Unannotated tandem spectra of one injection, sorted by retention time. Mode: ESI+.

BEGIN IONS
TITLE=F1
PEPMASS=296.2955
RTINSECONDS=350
296.294 100
277.212 26
95.086 17
198.186 16
174.078 15
196.108 15
240.894 14
251.256 14
159.106 14
281.183 14
END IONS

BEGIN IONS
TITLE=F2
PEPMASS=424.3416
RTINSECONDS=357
424.343 100
322.311 17
405.164 14
321.144 14
383.191 14
362.195 10
161.006 10
293.214 10
369.141 10
407.290 10
END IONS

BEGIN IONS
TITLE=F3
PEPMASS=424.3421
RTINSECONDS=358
424.341 100
322.310 79
323.312 19
157.098 11
229.132 11
179.108 10
240.974 10
409.316 10
145.108 10
97.065 10
END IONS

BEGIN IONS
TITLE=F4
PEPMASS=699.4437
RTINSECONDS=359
699.440 100
697.413 23
681.439 20
511.341 17
184.073 17
391.253 15
683.372 15
396.664 15
322.286 14
425.260 14
END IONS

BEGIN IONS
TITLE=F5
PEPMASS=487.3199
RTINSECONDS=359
487.316 100
470.291 35
250.136 32
485.331 26
193.099 23
326.148 23
223.110 22
439.282 22
291.273 21
147.115 21
END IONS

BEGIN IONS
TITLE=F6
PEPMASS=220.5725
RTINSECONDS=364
105.033 100
215.023 37
197.011 34
161.094 33
179.007 29
191.055 26
135.110 21
164.075 21
164.986 18
160.989 18
END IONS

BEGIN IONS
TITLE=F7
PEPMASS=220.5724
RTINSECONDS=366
215.023 100
218.070 63
209.066 31
201.005 30
197.007 27
75.942 26
191.051 26
105.034 25
162.102 24
179.002 23
END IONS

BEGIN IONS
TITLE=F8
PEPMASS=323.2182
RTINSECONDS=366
323.219 100
321.205 42
178.168 29
220.133 29
153.090 25
299.129 25
177.088 23
95.085 23
105.058 23
317.155 22
END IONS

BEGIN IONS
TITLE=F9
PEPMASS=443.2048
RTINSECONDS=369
443.203 100
164.045 14
147.070 13
413.725 11
197.016 11
169.101 11
361.245 11
363.249 11
329.268 10
441.231 10
END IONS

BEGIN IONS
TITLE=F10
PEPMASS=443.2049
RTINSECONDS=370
443.204 100
363.311 87
195.125 38
133.079 28
364.310 26
178.123 16
91.058 15
365.300 13
309.209 13
424.254 13
END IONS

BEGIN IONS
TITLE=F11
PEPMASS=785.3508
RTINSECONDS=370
443.206 100
487.231 29
444.201 24
365.135 15
233.205 13
782.423 13
259.178 12
356.262 12
371.205 12
456.133 12
END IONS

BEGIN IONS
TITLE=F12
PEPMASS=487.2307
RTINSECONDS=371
487.230 100
142.937 9
95.103 8
281.216 8
485.349 8
81.069 7
249.164 7
163.074 7
292.158 7
292.260 6
END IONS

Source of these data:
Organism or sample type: Homo sapiens
MS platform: maXis
Study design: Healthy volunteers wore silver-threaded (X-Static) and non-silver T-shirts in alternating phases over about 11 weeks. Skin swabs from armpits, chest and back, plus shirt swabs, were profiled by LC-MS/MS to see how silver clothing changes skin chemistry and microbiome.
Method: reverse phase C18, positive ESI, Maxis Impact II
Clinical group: healthy
Material: skin swab, armpit
Time: Week 8
Study: Lululemon clothes study
